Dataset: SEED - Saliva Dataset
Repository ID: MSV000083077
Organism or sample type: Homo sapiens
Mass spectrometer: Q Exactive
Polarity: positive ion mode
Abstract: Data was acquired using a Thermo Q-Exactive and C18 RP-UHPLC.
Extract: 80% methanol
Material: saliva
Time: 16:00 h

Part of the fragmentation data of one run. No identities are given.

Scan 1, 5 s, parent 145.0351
56.9652  49, 84.9598  1000, 97.0076  67, 99.0440  124, 102.9702  283, 120.9808  174, 121.9661  64, 122.0192  769

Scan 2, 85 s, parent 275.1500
86.0604  425, 131.0816  999, 145.9471  258, 156.1388  1000, 232.9276  271, 251.9234  274

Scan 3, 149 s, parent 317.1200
102.0916  61, 123.0915  82, 184.0854  58, 259.1135  231, 317.1199  1000

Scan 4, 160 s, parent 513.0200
256.0149  1000, 257.0178  114, 258.0118  942, 259.0150  48

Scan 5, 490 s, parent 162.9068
52.9513  98, 105.0336  1000, 113.9631  126, 122.0711  239

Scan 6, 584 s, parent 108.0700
66.0342  157, 67.0294  48, 67.0420  192, 68.0498  106, 80.0497  51, 81.0575  57, 93.0450  91, 108.0681  1000

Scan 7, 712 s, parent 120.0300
72.9372  221, 78.9307  277, 85.0070  368, 88.0042  1000, 89.0020  426, 96.9411  148, 97.0095  828, 98.0072  363, 105.0150  132, 106.0146  122, 113.9636  868, 115.9640  247, 116.9717  141, 117.9594  520

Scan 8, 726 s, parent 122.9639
56.9652  322, 70.0128  173, 79.0180  1000, 88.0231  367

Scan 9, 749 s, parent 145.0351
56.9652  41, 62.9294  80, 71.0494  42, 84.9597  1000, 97.0075  50, 99.0440  136, 102.9702  275, 103.9555  50, 116.9719  48, 118.9674  57, 120.9808  152, 121.9661  474, 122.0191  630
